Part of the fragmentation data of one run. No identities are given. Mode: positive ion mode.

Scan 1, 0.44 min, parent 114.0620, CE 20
- Dominant, > 30 %: 70.0646

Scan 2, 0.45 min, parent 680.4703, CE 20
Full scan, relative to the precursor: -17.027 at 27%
- Dominant, > 30 %: 663.4513 664.4570
- Intermediate, 10–30 %: 607.3898 665.4605

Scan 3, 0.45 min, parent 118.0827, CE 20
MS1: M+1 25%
- Dominant, > 30 %: 72.0808

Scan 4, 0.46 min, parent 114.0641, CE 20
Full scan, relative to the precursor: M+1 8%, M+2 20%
- Dominant, > 30 %: 70.0649 114.0651

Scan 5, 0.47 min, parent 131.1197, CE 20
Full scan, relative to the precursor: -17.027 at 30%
- Dominant, > 30 %: 86.0960

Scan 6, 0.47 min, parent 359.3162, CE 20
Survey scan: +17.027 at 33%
- Dominant, > 30 %: 163.0749

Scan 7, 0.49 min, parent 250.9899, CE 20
- Dominant, > 30 %: 196.9645 223.9762 241.9873 250.9867

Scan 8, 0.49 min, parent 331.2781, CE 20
- Dominant, > 30 %: 91.0536
- Intermediate, 10–30 %: 149.0219

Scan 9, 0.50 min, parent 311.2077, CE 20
- Dominant, > 30 %: 91.0535
- Intermediate, 10–30 %: 149.0222

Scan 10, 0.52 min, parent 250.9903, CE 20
- Dominant, > 30 %: 196.9654 223.9756 241.9868 250.9872

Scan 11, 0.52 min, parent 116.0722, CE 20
- Dominant, > 30 %: 70.0648 72.0806

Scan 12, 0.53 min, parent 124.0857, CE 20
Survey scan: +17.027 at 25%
- Dominant, > 30 %: 84.0436 122.0962

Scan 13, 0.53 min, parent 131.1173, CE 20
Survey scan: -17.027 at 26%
- Dominant, > 30 %: 86.0961
- Intermediate, 10–30 %: 89.0717

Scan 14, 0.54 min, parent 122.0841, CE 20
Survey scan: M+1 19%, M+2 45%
- Dominant, > 30 %: 122.0958

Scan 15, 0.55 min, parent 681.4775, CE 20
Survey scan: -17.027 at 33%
- Dominant, > 30 %: 663.4534 664.4565
- Intermediate, 10–30 %: 607.3885 608.3950 665.4529

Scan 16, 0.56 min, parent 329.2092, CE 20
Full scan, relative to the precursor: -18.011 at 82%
- Dominant, > 30 %: 91.0540 149.0211

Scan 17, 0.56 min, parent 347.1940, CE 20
- Dominant, > 30 %: 345.2074

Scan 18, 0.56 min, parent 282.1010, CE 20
- Dominant, > 30 %: 73.0280 282.1003

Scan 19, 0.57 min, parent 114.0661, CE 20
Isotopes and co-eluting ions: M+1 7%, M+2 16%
- Dominant, > 30 %: 70.0650 114.0658

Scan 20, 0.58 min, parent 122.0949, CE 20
- Dominant, > 30 %: 122.0966

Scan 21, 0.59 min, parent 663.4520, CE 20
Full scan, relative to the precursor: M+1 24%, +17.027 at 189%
- Dominant, > 30 %: 663.4547

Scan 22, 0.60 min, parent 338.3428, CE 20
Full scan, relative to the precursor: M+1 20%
- Dominant, > 30 %: 90.0548 338.3424

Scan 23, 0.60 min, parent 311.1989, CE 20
- Dominant, > 30 %: 91.0536 149.0217 311.1985

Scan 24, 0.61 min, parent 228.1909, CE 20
- Dominant, > 30 %: 81.0694 95.0851

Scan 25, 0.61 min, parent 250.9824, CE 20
- Dominant, > 30 %: 196.9650 223.9753 241.9855 250.9860

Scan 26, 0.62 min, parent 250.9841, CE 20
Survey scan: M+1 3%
- Dominant, > 30 %: 196.9639 223.9758 241.9868 250.9857

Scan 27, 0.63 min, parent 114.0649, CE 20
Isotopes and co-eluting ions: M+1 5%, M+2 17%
- Dominant, > 30 %: 70.0651 114.0662

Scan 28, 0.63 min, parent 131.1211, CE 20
- Dominant, > 30 %: 86.0958

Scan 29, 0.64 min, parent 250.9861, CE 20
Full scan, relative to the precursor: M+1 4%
- Dominant, > 30 %: 196.9644 223.9750 241.9878
- Intermediate, 10–30 %: 250.9857

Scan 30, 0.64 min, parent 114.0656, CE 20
- Dominant, > 30 %: 70.0653 114.0661

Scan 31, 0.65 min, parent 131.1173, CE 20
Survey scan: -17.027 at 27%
- Dominant, > 30 %: 86.0965
- Intermediate, 10–30 %: 131.1176

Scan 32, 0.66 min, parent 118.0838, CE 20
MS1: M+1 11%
- Dominant, > 30 %: 72.0801

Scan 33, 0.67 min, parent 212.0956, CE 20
- Dominant, > 30 %: 212.0929

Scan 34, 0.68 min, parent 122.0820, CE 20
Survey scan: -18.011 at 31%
- Dominant, > 30 %: 122.0961

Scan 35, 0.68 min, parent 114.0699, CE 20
- Dominant, > 30 %: 70.0644 114.0662

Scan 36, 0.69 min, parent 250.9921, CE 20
- Dominant, > 30 %: 196.9648 223.9749 241.9864

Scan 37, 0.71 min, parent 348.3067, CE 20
- Dominant, > 30 %: 161.0589 239.2362 313.2719

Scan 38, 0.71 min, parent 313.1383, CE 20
- Dominant, > 30 %: 91.0539

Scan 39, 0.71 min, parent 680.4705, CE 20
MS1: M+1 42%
- Dominant, > 30 %: 663.4518 664.4549
- Intermediate, 10–30 %: 607.3952 608.3923 665.4560

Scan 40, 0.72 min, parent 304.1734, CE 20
- Dominant, > 30 %: 113.0598

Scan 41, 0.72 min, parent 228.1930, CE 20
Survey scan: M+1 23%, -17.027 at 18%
- Dominant, > 30 %: 95.0853

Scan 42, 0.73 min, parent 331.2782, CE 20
- Dominant, > 30 %: 91.0541
- Intermediate, 10–30 %: 149.0237

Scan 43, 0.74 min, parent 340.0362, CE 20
- Dominant, > 30 %: 338.3421

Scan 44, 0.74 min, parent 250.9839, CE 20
- Dominant, > 30 %: 196.9648 223.9750 241.9871

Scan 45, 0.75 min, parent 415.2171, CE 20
- Dominant, > 30 %: 119.0852

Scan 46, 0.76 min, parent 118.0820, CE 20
- Dominant, > 30 %: 72.0805

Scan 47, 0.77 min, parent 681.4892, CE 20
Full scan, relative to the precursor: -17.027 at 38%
- Dominant, > 30 %: 663.4523 664.4578
- Intermediate, 10–30 %: 607.3906 665.4609

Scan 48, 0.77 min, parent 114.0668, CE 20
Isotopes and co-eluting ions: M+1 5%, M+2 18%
- Dominant, > 30 %: 70.0648 114.0659

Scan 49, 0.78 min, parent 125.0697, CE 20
- Dominant, > 30 %: 84.0439 125.0711

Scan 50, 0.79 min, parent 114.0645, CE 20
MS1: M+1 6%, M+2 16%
- Dominant, > 30 %: 70.0646 114.0656

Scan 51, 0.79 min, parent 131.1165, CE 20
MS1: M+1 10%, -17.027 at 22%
- Dominant, > 30 %: 86.0963

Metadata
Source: Homo sapiens
Acquired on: Bruker Impact II QqTOF
Clinical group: decompensated NAFLD-related cirrhosis
Material: serum
Method: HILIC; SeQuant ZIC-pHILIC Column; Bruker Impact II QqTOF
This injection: chromatography: HILIC; SeQuant ZIC-pHILIC Column
Dataset: Cirrhosis-related metabolomics study
Accession: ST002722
